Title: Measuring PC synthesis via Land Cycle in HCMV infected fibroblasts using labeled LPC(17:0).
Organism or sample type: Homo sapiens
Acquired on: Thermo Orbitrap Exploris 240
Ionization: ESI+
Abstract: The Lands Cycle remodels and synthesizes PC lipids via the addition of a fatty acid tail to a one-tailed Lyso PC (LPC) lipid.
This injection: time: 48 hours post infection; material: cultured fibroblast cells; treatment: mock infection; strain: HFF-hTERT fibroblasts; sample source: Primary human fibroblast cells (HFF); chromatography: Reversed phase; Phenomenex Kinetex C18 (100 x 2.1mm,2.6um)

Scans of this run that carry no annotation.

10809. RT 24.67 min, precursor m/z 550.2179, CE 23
Peak m/z	Relative intensity
119.1112	100
222.2384	93
69.4413	89
112.6840	84
94.8996	84
72.6034	76

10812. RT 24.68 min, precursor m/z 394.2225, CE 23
Peak m/z	Relative intensity
202.0890	100
228.9682	78
244.1652	52
355.8272	52
88.9781	50
91.9465	49
50.9169	47
299.3456	47

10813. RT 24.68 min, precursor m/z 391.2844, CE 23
Peak m/z	Relative intensity
100.9005	100
376.1501	99
383.7494	79
67.9210	78

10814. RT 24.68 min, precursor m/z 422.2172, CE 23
Peak m/z	Relative intensity
228.9629	100
202.0657	97
261.9459	53
139.0936	49
390.1154	48
316.0006	47
313.8573	47
96.0182	46
165.1037	46
144.1638	44

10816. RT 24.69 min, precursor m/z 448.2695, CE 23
Peak m/z	Relative intensity
374.4193	100
60.0705	100
134.9335	91
223.7830	85
79.0939	84
51.9063	83

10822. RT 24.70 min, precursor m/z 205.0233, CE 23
Peak m/z	Relative intensity
205.0232	100
202.0659	14
176.8941	11
132.9016	10
61.0273	9
98.9161	9
143.0860	8
70.9726	8
94.8631	8
144.0672	8
101.8582	8

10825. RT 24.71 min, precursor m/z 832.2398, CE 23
Peak m/z	Relative intensity
355.0696	100
299.0621	34
228.9705	26
202.0887	17
429.0888	17
221.0846	16
281.0522	16
415.0395	15
239.0951	13
566.1525	10
574.9512	10
501.2098	10
745.4916	10
133.8604	9
659.8112	9
610.5018	9
142.8880	9
191.0723	8

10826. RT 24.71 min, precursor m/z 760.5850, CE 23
Peak m/z	Relative intensity
299.0616	100
505.1056	58
281.0505	54
431.0851	53
300.0636	46
417.0359	45
355.0706	44
301.0599	42
184.0733	40
361.0264	31
504.1073	30
357.0667	25
228.9625	24
430.0909	24
415.0372	23
429.0891	23
202.0889	22
416.0388	21

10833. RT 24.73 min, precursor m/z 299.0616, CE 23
Peak m/z	Relative intensity
228.9713	100
225.1276	88
179.0267	43
99.8602	42
69.0989	38

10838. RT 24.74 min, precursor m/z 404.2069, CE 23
Peak m/z	Relative intensity
112.8529	100
156.2900	96
174.2913	96
382.6019	94
65.7895	90
125.4142	89
307.2542	88
61.0826	88
110.5362	86
91.2038	83
85.4975	81

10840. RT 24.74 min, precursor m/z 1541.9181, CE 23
Peak m/z	Relative intensity
211.5436	100
206.2319	88
318.1331	83
995.4570	79
891.7209	79
176.9912	78
1218.9192	76
371.7226	72
233.8926	72
360.4915	70
221.6281	69
216.6732	64
320.7210	61

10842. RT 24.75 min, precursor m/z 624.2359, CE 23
Peak m/z	Relative intensity
329.2266	100
73.8787	92
90.9086	88
229.0308	88
232.8504	87
78.9893	76

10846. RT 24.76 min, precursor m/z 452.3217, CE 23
Peak m/z	Relative intensity
88.9781	100
377.6664	82
125.8332	76
72.0411	73

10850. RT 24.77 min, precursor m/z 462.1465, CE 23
Peak m/z	Relative intensity
202.0890	100
279.7697	59
228.9696	57
336.0314	54
268.1817	47

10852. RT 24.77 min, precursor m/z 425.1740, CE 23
Peak m/z	Relative intensity
425.1761	100
202.0891	62
278.0129	39
413.0562	36
64.9487	34
68.0607	33
196.2383	32

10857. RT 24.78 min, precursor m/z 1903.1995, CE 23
Peak m/z	Relative intensity
228.9627	100
202.0890	52
924.0010	33
1882.6945	33
1838.6304	32
1326.9689	32
1840.9880	31
413.7543	31
255.7762	31
565.4150	31
1021.0175	31
475.1780	30
793.3165	29
163.3735	29
732.4299	29
519.3179	28
1761.1194	28
369.3980	27

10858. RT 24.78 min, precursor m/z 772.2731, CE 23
Peak m/z	Relative intensity
88.9784	100
228.9646	98
295.1034	96
624.6519	93
80.9894	91
86.0886	87
109.8852	84
103.0392	83
594.3121	80

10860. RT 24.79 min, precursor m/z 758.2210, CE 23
Peak m/z	Relative intensity
299.0620	100
429.0890	81
503.1069	67
355.0702	46
415.0358	38
359.0290	34
281.0518	24
239.0955	23
221.0848	23
149.0453	15
228.9652	13
341.0181	12
225.0430	12
167.0555	9
295.1027	9
80.9478	8
594.9280	6

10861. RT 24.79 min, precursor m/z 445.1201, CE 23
Peak m/z	Relative intensity
359.0269	100
105.1273	93
253.9443	84
249.1726	83
218.1842	79

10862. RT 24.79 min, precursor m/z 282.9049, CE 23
Peak m/z	Relative intensity
228.9627	100
214.9181	56
75.9970	53
56.0200	51

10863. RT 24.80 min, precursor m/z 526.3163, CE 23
Peak m/z	Relative intensity
202.0656	100
228.9668	98
455.7225	63
290.1761	61
369.8873	60
292.3185	58
340.2685	58
145.0691	57
317.9904	56
264.3248	54
56.9102	50
209.9119	49

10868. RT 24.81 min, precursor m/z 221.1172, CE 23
Peak m/z	Relative intensity
221.1172	100
90.9768	21
165.0549	6
69.9468	5
138.0101	4
89.8660	4

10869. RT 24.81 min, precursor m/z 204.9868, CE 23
Peak m/z	Relative intensity
204.9869	100
88.9781	29
171.9309	11

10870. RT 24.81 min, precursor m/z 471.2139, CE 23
Peak m/z	Relative intensity
471.2144	100
159.9871	14
169.8678	14
114.1137	14
328.7567	13
363.6852	11

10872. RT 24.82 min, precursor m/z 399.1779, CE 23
Peak m/z	Relative intensity
399.1776	100
202.0656	5
128.6768	2
165.5775	2
182.0829	2
123.3432	2
266.5182	2
114.7027	2
122.6269	2
68.1116	2
86.2095	2

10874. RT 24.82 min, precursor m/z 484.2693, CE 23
Peak m/z	Relative intensity
484.2749	100
408.4790	50
157.1301	50
52.9897	42

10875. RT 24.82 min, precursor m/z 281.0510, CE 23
Peak m/z	Relative intensity
281.0513	100
259.8934	53
91.6827	47
67.3291	46
207.7038	43
167.2913	42

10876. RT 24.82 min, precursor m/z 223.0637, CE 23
Peak m/z	Relative intensity
223.0634	100
202.0891	45
65.9070	23
58.0658	21
197.8451	21
109.9413	21

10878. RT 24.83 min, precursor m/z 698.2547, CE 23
Peak m/z	Relative intensity
295.1049	100
80.9480	83
388.0990	75
228.9636	74
340.8147	67
606.6447	62
274.6971	61

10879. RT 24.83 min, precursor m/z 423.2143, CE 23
Peak m/z	Relative intensity
423.2138	100
228.9707	9
53.0341	7
315.1166	7

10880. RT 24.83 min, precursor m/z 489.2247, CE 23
Peak m/z	Relative intensity
489.2261	100
228.9633	12
400.9794	7
269.7226	6
351.1247	6
403.9042	5
138.9750	5

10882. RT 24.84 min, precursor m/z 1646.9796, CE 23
Peak m/z	Relative intensity
190.3557	100
515.8433	93
1190.1578	92
852.8222	91
890.6160	81
1024.7893	74

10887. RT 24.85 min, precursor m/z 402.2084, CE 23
Peak m/z	Relative intensity
101.4310	100
194.7062	100
167.2938	99
111.7625	96
336.3313	95
67.4044	95
62.0868	94
55.7496	92
101.2019	90
137.7705	86
75.5441	84
142.5575	83

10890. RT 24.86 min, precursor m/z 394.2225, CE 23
Peak m/z	Relative intensity
202.0780	100
228.9621	23
228.9756	22
191.8059	21
180.1835	20
190.7986	20
157.0175	20

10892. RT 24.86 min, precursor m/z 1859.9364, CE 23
Peak m/z	Relative intensity
1853.9867	100
1760.0192	88
472.6610	85
391.1348	84
1326.1858	84

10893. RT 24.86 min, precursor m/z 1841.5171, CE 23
Peak m/z	Relative intensity
202.0776	100
698.0662	24
235.4835	24
1146.6068	24
1763.7505	23
1754.9395	22
648.6833	21
483.8743	20
272.7809	19
280.2979	19

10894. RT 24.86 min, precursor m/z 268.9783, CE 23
Peak m/z	Relative intensity
202.0772	100
173.8098	26
228.9637	23
129.0294	23
109.0791	22
103.0489	22
105.8773	21
122.1294	21
59.0226	20

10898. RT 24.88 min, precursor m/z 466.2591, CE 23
Peak m/z	Relative intensity
202.0776	100
228.9668	21
355.9510	18
355.9785	18
416.0871	16
317.0972	16

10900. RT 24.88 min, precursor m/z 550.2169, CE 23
Peak m/z	Relative intensity
202.0775	100
539.7164	16
176.1899	15
164.9570	15
167.8660	15
545.6458	15

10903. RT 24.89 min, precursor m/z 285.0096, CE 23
Peak m/z	Relative intensity
202.0781	100
228.9685	68
60.9873	20
195.0208	20
201.8193	18
144.0317	18
102.1410	15
203.0832	15

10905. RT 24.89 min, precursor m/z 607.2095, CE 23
Peak m/z	Relative intensity
228.9634	100
202.0775	94
203.0855	28
88.9782	21
302.7668	18
337.8992	15
227.8079	14

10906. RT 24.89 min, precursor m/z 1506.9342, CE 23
Peak m/z	Relative intensity
202.0778	100
316.7896	17
181.0322	17
456.8891	17
184.9124	16
465.6961	16
296.7878	16
536.1514	16
240.9094	16
189.4548	14
556.0601	14

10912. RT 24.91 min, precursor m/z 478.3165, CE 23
Peak m/z	Relative intensity
175.2207	100
157.9850	99
170.0092	93
77.9283	88

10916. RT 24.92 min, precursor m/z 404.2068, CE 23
Peak m/z	Relative intensity
228.9706	100
202.9792	94
308.2552	86
199.7676	81

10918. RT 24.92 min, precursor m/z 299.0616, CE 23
Peak m/z	Relative intensity
225.1278	100
282.9949	80
201.0505	63
228.9686	61
250.0789	58
134.9027	53
178.1414	50
58.9676	48

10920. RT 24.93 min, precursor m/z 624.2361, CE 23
Peak m/z	Relative intensity
202.0657	100
394.8494	64
255.7801	64
270.7587	63
99.8909	59
228.9598	55
218.1140	55
317.7800	55
104.0667	54
276.3203	54
593.9393	52
103.8591	49

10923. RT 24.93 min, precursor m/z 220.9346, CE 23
Peak m/z	Relative intensity
90.9766	100
165.0548	22
73.0425	18

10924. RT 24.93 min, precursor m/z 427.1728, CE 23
Peak m/z	Relative intensity
427.1734	100
54.0177	18
367.6948	17
260.8863	17

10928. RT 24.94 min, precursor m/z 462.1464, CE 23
Peak m/z	Relative intensity
228.9631	100
119.2458	64
52.2009	62
155.4209	56
255.3085	52
99.0919	49

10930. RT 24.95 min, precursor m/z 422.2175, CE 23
Peak m/z	Relative intensity
355.3727	100
126.1666	93
263.7083	87
76.0826	83
103.9831	83
110.9849	82
172.8454	81
297.0644	81
331.7098	78
51.9045	76
80.0931	75

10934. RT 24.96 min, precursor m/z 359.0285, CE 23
Peak m/z	Relative intensity
228.9630	100
341.2864	81
174.0769	74
184.9920	67
92.9369	66

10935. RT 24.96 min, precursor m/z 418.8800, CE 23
Peak m/z	Relative intensity
202.0656	100
352.9931	62
222.9790	55
260.1588	54
269.2979	54
396.2817	53
96.0018	50
249.8851	50

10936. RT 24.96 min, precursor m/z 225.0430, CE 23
Peak m/z	Relative intensity
225.0429	100
90.9709	24
143.1343	22
158.1698	21

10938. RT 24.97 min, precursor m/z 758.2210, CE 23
Peak m/z	Relative intensity
299.0616	100
429.0891	78
503.1066	53
415.0367	53
355.0693	46
359.0287	45
281.0508	36
239.0952	22
341.0182	18
149.0451	17
295.1033	13
225.0430	11
167.0556	11
221.0844	11
435.9796	6
201.7882	6
645.3201	6
415.9730	5

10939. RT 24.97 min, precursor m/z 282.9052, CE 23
Peak m/z	Relative intensity
228.9609	100
211.0771	85
59.9242	71
75.8889	70
201.2584	69
58.0396	67
223.8148	60

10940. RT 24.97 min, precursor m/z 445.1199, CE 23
Peak m/z	Relative intensity
228.9684	100
203.0849	78
94.0353	17
351.4333	16
227.2158	15
74.0655	15

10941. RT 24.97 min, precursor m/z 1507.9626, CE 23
Peak m/z	Relative intensity
228.9638	100
452.3677	33
688.7207	33
670.5623	31
1396.3413	30
384.4862	30
328.9636	30
248.8336	29
539.5297	29
174.2632	29
315.9913	27
167.2498	26

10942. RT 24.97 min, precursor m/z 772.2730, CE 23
Peak m/z	Relative intensity
80.9478	100
91.8889	69
155.0641	69
329.9143	67
552.9014	64
105.0332	62
179.1118	58

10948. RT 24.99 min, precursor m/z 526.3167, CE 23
Peak m/z	Relative intensity
151.9530	100
513.4506	87
219.8737	87
167.0500	86
204.2608	84
518.7931	83
336.1082	82
429.7352	81
58.9573	79

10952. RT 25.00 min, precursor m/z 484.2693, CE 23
Peak m/z	Relative intensity
228.9656	100
484.2743	40
376.9515	16
283.8237	15
452.2475	15
175.1602	14
348.2985	14
